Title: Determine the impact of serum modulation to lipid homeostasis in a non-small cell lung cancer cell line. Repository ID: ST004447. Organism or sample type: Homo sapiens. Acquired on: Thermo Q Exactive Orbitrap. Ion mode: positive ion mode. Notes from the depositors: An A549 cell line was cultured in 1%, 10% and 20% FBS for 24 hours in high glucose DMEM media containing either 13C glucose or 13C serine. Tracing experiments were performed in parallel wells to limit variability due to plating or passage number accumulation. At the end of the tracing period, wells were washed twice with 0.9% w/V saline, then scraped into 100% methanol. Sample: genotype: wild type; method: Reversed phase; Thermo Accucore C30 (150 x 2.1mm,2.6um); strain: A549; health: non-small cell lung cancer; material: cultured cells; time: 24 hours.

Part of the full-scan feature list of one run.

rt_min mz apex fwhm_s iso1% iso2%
18.19 778.578 4.1e5 6 - -
18.19 776.572 3.2e5 3 - -
18.19 823.602 2.5e5 10 - -
18.19 397.146 2.4e5 17 - -
18.19 783.562 1.7e5 8 - -
18.20 445.119 1.9e5 10 - -
18.20 708.547 1.7e5 4 - -
18.20 525.273 1.7e5 5 - -
18.21 708.612 6.3e5 13 - -
18.21 610.613 3.8e5 6 - -
18.21 250.086 1.7e5 3 - -
18.22 700.586 1.0e6 11 - -
18.22 580.602 5.2e5 7 - -
18.22 568.534 3.6e5 6 - -
18.22 683.541 2.3e5 6 - -
18.23 687.555 4.3e5 7 - -
18.23 688.558 3.8e5 6 - -
18.23 563.576 2.5e5 8 - -
18.24 677.521 6.6e5 7 43 29
18.24 689.561 4.1e5 7 42 63
18.24 686.552 4.1e5 7 - -
18.24 685.548 3.8e5 6 - -
18.24 723.662 3.7e5 14 - -
18.24 684.545 3.4e5 7 - -
18.24 1157.010 2.9e5 5 72 -
18.24 696.493 2.8e5 4 - -
18.24 874.273 2.7e5 5 - -
18.24 682.537 2.5e5 5 - -
18.24 781.555 2.1e5 12 - -
18.24 555.176 1.9e5 9 - -
18.25 891.300 6.7e5 6 32 -
18.25 569.537 2.4e5 8 - -
18.25 279.158 1.8e5 11 - -
18.25 581.577 1.6e5 3 - -
18.25 699.596 1.2e5 3 - -
18.26 768.491 4.3e5 8 53 -
18.26 761.559 3.8e5 5 - -
18.26 771.499 1.9e5 5 - -
18.27 361.273 3.5e5 6 - -
18.27 763.565 2.7e5 4 - -
18.27 579.570 2.1e5 3 - -
18.27 509.474 1.7e5 9 - -
18.28 757.546 7.7e5 6 48 70
18.28 364.260 3.1e5 8 - -
18.28 598.558 2.1e5 5 - -
18.28 463.130 2.1e5 10 - -
18.28 594.160 1.6e5 3 - -
18.28 600.565 1.4e5 4 - -
18.29 821.636 9.9e5 9 - -
18.29 820.633 5.4e5 7 - -
18.29 586.517 5.0e5 7 48 -
18.29 484.282 2.9e5 7 - -
18.29 364.283 2.8e5 7 - -
18.29 487.291 2.6e5 6 - -
18.29 596.552 2.2e5 3 - -
18.29 594.545 2.2e5 5 - -
18.29 762.483 2.1e5 7 - -
18.29 908.236 1.7e5 5 - -
18.29 765.661 1.5e5 3 - -
18.30 818.626 5.3e5 10 - -
18.30 372.100 1.4e5 9 - -
18.31 596.565 1.0e6 6 42 -
18.31 719.605 7.6e5 7 41 -
18.31 609.523 4.2e5 7 - -
18.31 775.533 4.2e5 5 - -
18.31 764.555 2.4e5 9 - -
18.31 832.672 2.2e5 7 - -
18.31 812.679 2.1e5 6 - -
18.31 967.316 1.9e5 4 80 -
18.31 808.665 1.9e5 4 - -
18.31 232.075 1.7e5 11 - -
18.31 322.077 1.3e5 7 - -
18.32 762.543 3.0e5 5 - -
18.32 817.591 1.9e5 5 - -
18.32 493.471 1.4e5 9 - -
18.33 822.640 9.0e5 9 - -
18.33 819.629 7.0e5 10 - -
18.33 940.680 4.6e5 5 - -
18.33 805.621 3.1e5 5 - -
18.34 790.572 5.1e5 6 48 -
18.34 587.550 3.1e5 5 - -
18.34 776.539 2.2e5 7 - -
18.34 610.526 1.8e5 5 - -
18.34 861.618 4.5e5 5 - -
18.34 800.605 4.2e5 9 - -
18.34 751.682 2.8e5 7 - -
18.34 833.676 2.4e5 7 - -
18.34 817.662 1.9e5 9 - -
18.34 603.534 1.5e5 2 - -
18.35 851.656 1.1e6 6 52 65
18.35 956.847 7.4e5 5 61 -
18.35 820.617 7.3e5 7 - -
18.35 740.556 5.6e5 8 42 -
18.35 939.820 4.4e5 7 60 -
18.35 776.558 2.6e5 3 - -
18.35 804.588 2.1e5 6 - -
18.35 572.327 1.9e5 6 - -
18.35 761.218 1.8e5 11 - -
18.35 856.580 1.6e5 4 - -
18.35 857.685 1.3e5 5 - -
